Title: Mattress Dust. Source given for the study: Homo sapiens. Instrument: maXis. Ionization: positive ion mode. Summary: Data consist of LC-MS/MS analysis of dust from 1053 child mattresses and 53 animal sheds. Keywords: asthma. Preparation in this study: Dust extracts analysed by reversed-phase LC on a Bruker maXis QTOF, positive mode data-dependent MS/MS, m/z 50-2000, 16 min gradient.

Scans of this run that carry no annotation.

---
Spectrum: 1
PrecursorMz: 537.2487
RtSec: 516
mass: [449.1909, 465.2670, 466.2659, 480.2133, 508.2126, 509.2178, 510.2267, 510.2657, 537.2478]
h: [42, 49, 43, 37, 268, 152, 71, 46, 999]

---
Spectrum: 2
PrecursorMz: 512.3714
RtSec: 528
mass: [266.1392, 466.3636, 512.3717]
h: [63, 47, 999]

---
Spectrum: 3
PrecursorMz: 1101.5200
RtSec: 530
mass: [551.2646, 552.2682, 553.2700]
h: [999, 414, 107]

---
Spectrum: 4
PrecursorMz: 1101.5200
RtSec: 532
mass: [533.2512, 534.2574, 551.2653, 552.2670, 553.2715]
h: [69, 40, 999, 449, 105]

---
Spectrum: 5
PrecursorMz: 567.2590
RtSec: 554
mass: [437.1975, 438.2383, 467.2125, 482.2313, 493.2203, 495.2012, 495.2710, 510.2256, 511.2319, 536.2439, 565.2350, 567.2593]
h: [112, 54, 114, 55, 64, 67, 112, 145, 95, 85, 90, 999]

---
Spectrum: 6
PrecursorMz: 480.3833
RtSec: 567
mass: [107.0860, 119.0832, 145.1014, 157.0974, 168.0993, 180.1011, 194.1167, 206.1170, 233.1390, 234.1460, 245.1375, 480.3835]
h: [6, 7, 7, 5, 7, 10, 30, 30, 25, 22, 5, 999]

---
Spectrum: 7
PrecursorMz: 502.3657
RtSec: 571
mass: [458.3737, 502.3642]
h: [59, 999]

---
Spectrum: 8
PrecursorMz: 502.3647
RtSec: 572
mass: [179.1427, 273.1805, 293.2096, 435.3807, 458.3762, 459.3767, 482.3620, 485.3664, 490.3599, 502.3656]
h: [14, 21, 16, 20, 20, 14, 13, 14, 19, 999]

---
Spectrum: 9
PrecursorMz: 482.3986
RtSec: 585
mass: [180.1026, 194.1174, 195.1226, 206.1176, 207.1202, 220.1312, 234.1466, 480.3819, 482.3987]
h: [9, 59, 7, 54, 5, 15, 9, 166, 999]

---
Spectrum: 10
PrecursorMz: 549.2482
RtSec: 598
mass: [460.2171, 478.2354, 479.2420, 521.2548, 522.2611, 523.2688, 533.2552, 535.2673, 549.2480]
h: [38, 33, 34, 113, 53, 47, 43, 48, 999]

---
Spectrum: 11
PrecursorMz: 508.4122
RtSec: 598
mass: [234.1427, 506.3956, 508.4139]
h: [38, 155, 999]

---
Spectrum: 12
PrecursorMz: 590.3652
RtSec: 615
mass: [447.2175, 459.2169, 460.2246, 461.2318, 492.2508, 505.2221, 533.2541, 534.2568, 561.2480, 564.2358, 565.2779, 575.2639]
h: [56, 34, 124, 93, 66, 129, 999, 195, 42, 73, 84, 30]

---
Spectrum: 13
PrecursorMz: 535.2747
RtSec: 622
mass: [447.2198, 448.2607, 461.2328, 462.2402, 463.2857, 464.2889, 476.2581, 477.2595, 492.2523, 506.2303, 507.2751, 508.2778, 520.2465, 535.2740]
h: [28, 27, 18, 31, 119, 30, 164, 43, 21, 31, 106, 36, 42, 999]

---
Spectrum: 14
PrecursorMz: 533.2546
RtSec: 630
mass: [434.2448, 435.2534, 436.2581, 437.2678, 447.2184, 448.2218, 449.2318, 461.2329, 463.2848, 506.2320, 507.2756, 508.2751, 509.2894, 533.2543]
h: [134, 532, 135, 167, 523, 134, 175, 131, 144, 308, 999, 323, 319, 196]

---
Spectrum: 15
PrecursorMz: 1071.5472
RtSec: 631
mass: [535.2693, 536.2730, 537.2845, 538.2890, 539.2913]
h: [999, 417, 964, 301, 54]

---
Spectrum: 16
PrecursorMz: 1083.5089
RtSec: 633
mass: [533.2481, 534.2538, 535.2704, 536.2745, 537.2838, 538.2866, 549.2462]
h: [44, 44, 999, 321, 284, 65, 64]

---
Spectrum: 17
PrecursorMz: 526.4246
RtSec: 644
mass: [480.4214, 481.4209, 482.4335, 483.4371, 526.4247]
h: [569, 513, 999, 340, 695]

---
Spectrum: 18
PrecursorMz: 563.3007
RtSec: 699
mass: [435.2534, 447.2114, 507.2698, 517.2560, 535.2715, 535.3036, 536.2896, 563.3000]
h: [56, 44, 39, 63, 130, 132, 53, 999]

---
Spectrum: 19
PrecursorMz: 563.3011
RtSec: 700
mass: [433.1978, 434.2458, 435.2567, 436.2580, 437.2728, 447.2173, 448.2216, 461.2313, 507.2751, 518.2683, 535.3002, 536.2953, 563.3010]
h: [22, 28, 54, 29, 17, 49, 22, 19, 21, 16, 97, 37, 999]

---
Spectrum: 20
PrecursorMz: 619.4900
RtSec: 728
mass: [321.2386, 322.2436, 601.4831, 619.4904]
h: [103, 39, 43, 999]

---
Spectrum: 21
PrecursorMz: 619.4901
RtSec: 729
mass: [321.2389, 322.2416, 601.4875, 619.4908]
h: [140, 50, 38, 999]
